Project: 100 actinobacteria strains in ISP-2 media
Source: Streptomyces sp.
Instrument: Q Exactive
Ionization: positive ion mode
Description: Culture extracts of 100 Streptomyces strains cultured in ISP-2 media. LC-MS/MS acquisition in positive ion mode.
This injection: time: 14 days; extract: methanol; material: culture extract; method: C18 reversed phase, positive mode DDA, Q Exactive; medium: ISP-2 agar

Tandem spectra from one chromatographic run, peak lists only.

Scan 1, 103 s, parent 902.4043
strong (>30%): 156.0768 227.1138 499.2144 563.2128 838.4043
medium (5-30%): 110.0712 209.1031 296.1237 340.1978 360.1222 428.1781 474.1649 545.2014 564.2167 612.2996 676.2977 839.4060 902.4034

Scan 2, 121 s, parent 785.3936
strong (>30%): 213.1596 230.1135
medium (5-30%): 119.0814 185.1648 195.0764 212.1027 231.1173 292.1290 293.1132 296.1966 310.1394 314.2074 333.1078 394.1605 411.1872 424.2550 442.2657
weak (<5%): 313.2233

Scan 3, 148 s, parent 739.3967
strong (>30%): 230.1135 254.1497 426.2344
medium (5-30%): 155.0813 169.1335 173.0921 197.1283 312.1552 314.1708 331.1607 339.1662 411.2238 422.2391 427.2374 468.2456 525.3021 539.3176 567.3129

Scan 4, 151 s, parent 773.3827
strong (>30%): 169.1335 197.1283 244.1291 459.2234
medium (5-30%): 147.0763 169.0971 227.1024 266.1498 284.1240 315.1660 334.1395 344.1969 355.1975 383.1923 413.2181 441.2133 502.2658 530.2605

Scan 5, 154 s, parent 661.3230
strong (>30%): 356.1273
medium (5-30%): 169.1335 191.0813 233.1317 261.1266 292.1288 357.1303 377.2180 441.2166 462.2344 469.2112 526.2324
weak (<5%): 129.1023 318.1484 374.1378 435.2275 442.2212 579.3137

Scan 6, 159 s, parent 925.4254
strong (>30%): 288.1188 539.2456
medium (5-30%): 225.1232 240.0976 258.1085 298.1033 315.1297 354.1657 464.2133 482.2243 540.2485
weak (<5%): 155.0814 186.0872 257.1602 285.1552 371.1929 521.2357 522.2180

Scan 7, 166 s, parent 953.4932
strong (>30%): 211.1439 282.1810 353.2541 379.2336 381.2492 450.2706 452.2864 468.2448 549.3385 567.3135 599.3393 636.3345 735.4030
medium (5-30%): 169.0969 183.1490 284.1236 397.2083 424.2912

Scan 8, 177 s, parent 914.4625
strong (>30%): 212.1029 229.1546 440.2501
medium (5-30%): 213.1231 327.1664 423.2227 441.2534 615.2872
weak (<5%): 136.0754 184.1079 195.0764 197.1285 229.1185 230.1137 326.1711 343.1980 540.2562 914.4630

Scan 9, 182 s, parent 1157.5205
strong (>30%): 511.2508 647.2783
medium (5-30%): 256.1443 283.1398 284.1394 341.1608 396.2240 398.1667 428.1926 483.2558 494.2239 497.2140 515.2244 550.2261 629.2681 630.2518 648.2812 760.3613

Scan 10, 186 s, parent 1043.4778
strong (>30%): 284.1393 398.1669 511.2508 533.2351
medium (5-30%): 256.1443 283.1399 284.1240 341.1607 381.1404 396.2240 428.1926 436.1826 466.2289 483.2560 494.2241 515.2247 534.2380 646.3191

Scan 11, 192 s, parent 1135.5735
strong (>30%): 1135.5728
medium (5-30%): 512.2085 1022.4903
weak (<5%): 162.1909 229.1545 283.1396 415.1953 440.2243 527.6548 587.5529 699.3430 746.2370 794.3371 879.4349

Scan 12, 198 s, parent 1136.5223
strong (>30%): 284.1240 397.2081 496.2762 825.4348
medium (5-30%): 155.0814 201.1233 312.1547 369.2129 429.2339 468.2812 478.2662 610.3192 625.3190 694.3394 709.3885 807.4247 826.4357 923.4114

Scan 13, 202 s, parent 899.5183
strong (>30%): 101.0709 242.1501 286.1399 313.1868 384.2241 483.2920 598.3195
medium (5-30%): 185.1284 299.1707 353.1818 385.2075 399.2237 414.1982 438.2704 455.2967 470.2611 569.3288 697.3865

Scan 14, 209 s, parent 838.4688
strong (>30%): 169.1334 215.1389 409.2079 437.2027
medium (5-30%): 155.0815 197.1282 272.1602 310.2124 338.1343 367.2338 385.2444 410.2117 419.1921 438.2054 550.2862 581.3657 607.3085
weak (<5%): 522.2908

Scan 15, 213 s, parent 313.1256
strong (>30%): 227.0888 313.1255
medium (5-30%): 195.0626 295.1074
weak (<5%): 120.0807 128.0705 141.0520 164.9998 179.0635 181.0837 186.1122 196.0662 204.1231 206.0964 228.0924 233.1069 249.1024 295.1653

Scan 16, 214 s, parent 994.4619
strong (>30%): 233.1284 261.1233 376.1864
medium (5-30%): 116.0705 230.0774 262.1266 279.1339 358.1356 359.1192 389.2178 460.1817 471.1487 488.1768 489.2710 505.2035 573.2665 584.2334 601.2604

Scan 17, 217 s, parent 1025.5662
strong (>30%): 583.3238 827.4296
medium (5-30%): 245.1129 342.1811 355.1609 427.2701 453.2131 455.2650 472.2917 486.2713 554.3336 555.3293 584.3268 653.4019 682.3922 753.4653 781.4604 828.4322

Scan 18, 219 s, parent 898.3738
strong (>30%): 271.1538 289.1644
medium (5-30%): 109.0283 127.0389 127.1116 145.0495 272.1574 290.1678
weak (<5%): 253.1435

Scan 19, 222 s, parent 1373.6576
strong (>30%): 212.1030 229.1547 440.2502 534.2193
medium (5-30%): 167.0813 314.1499 470.2026 516.2084 553.3343 605.2565 647.3038 730.3387 803.3178 821.3307 898.3916 906.4177 916.4018 934.4139

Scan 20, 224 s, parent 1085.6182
strong (>30%): 242.1498 258.1447 313.1867 353.2180 384.2241 414.1982 481.2767 552.3135 570.3245 784.4191
medium (5-30%): 187.1076 240.1340 371.2287 424.2552 483.2924 527.2818 651.3825 766.4081

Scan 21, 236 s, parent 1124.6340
strong (>30%): 583.3236 781.4606 926.4976
medium (5-30%): 342.1811 344.1813 427.2700 453.2128 454.2297 455.2648 472.2916 486.2708 554.3336 555.3295 584.3268 653.4017 682.3922 753.4650 927.5003

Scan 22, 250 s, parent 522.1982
strong (>30%): 144.0443 244.0953 379.1610
medium (5-30%): 243.0876 362.1345 380.1642
weak (<5%): 145.0476 245.1003 361.1506

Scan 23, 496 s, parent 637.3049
strong (>30%): 525.1797 581.2426
medium (5-30%): 337.0236 393.0861 469.1178 526.1833 582.2458 637.3056

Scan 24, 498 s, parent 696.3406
strong (>30%): 581.2424
medium (5-30%): 525.1796 526.1833 582.2457 637.3049 638.3076

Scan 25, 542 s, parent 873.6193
strong (>30%): 441.2972 455.3128
medium (5-30%): 442.3007 456.3162
weak (<5%): 496.3396

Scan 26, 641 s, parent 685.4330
strong (>30%): 685.4353
medium (5-30%): 123.0413 137.0571 164.0083 195.0992 209.0786 221.1149 223.0946 237.1094 255.1202 523.4744
weak (<5%): 181.0832 251.1255 267.1211 313.3695 323.1454 428.7213 543.4393

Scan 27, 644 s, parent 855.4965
strong (>30%): 286.9900 855.4956
medium (5-30%): 226.9513
weak (<5%): 287.9933 305.0005 328.0164

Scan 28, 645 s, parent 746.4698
strong (>30%): 746.4702
medium (5-30%): 167.9795 413.2061 427.2214 478.2297 492.2461
weak (<5%): 123.0415 137.0572 181.0832 185.9901 226.9514 240.9668 270.9772 299.1956 313.2111 605.5490 703.4259 728.7436

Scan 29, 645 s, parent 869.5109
strong (>30%): 286.9901 734.4702 869.5119
medium (5-30%): 226.9513
weak (<5%): 240.9669 305.0005 328.0168

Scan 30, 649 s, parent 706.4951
strong (>30%): 565.4806
medium (5-30%): 251.2365 325.2733 564.5059 565.5179 566.4847
weak (<5%): 109.1011 315.2530
